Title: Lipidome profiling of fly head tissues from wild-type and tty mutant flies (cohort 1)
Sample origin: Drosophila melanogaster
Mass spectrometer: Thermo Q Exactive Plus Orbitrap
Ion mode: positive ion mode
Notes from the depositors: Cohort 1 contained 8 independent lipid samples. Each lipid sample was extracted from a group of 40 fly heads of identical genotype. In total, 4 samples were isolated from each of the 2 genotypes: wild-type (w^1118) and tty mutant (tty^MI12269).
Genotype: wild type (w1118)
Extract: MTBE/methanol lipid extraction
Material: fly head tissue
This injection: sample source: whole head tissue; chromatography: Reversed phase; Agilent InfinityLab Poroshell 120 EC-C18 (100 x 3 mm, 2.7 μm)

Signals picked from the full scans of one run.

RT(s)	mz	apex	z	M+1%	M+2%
481	317.211	6.0e4	-	-	-
482	433.888	2.4e5	-	-	-
482	450.873	2.3e5	1	11	-
482	473.949	1.1e5	-	-	-
483	884.594	2.9e5	1	53	16
483	766.494	2.4e5	1	39	10
483	477.943	1.5e5	-	-	-
483	335.258	1.4e5	-	-	-
483	450.915	7.7e4	-	-	-
483	301.312	7.1e4	-	-	-
483	451.314	2.2e5	2	53	-
484	392.264	2.7e5	2	42	-
484	596.291	6.2e4	-	-	-
485	445.918	4.2e5	-	-	-
485	451.909	2.9e5	1	14	-
485	429.301	2.1e5	1	16	-
485	475.946	1.9e5	-	-	-
485	479.940	6.7e4	-	-	-
486	840.568	4.7e5	1	45	-
486	452.870	4.4e5	1	11	81
486	722.468	4.3e5	1	42	13
486	595.288	2.1e5	-	-	-
486	456.864	1.6e5	-	-	-
486	355.153	6.5e4	-	-	-
487	429.803	1.0e5	-	-	-
487	617.269	6.6e4	-	-	-
487	331.188	6.9e4	-	-	-
488	381.110	1.2e5	-	-	-
488	328.215	2.1e5	-	-	-
488	407.288	1.5e5	2	59	-
488	453.906	7.7e4	-	-	-
488	842.574	6.2e4	-	-	-
488	724.451	6.1e4	1	49	-
489	796.541	7.1e5	1	49	13
489	366.139	3.0e5	-	-	-
489	577.278	1.1e5	1	30	-
489	354.206	1.1e5	1	25	-
489	417.246	7.3e4	-	-	-
489	468.844	6.5e4	-	-	-
489	332.331	6.3e5	1	25	-
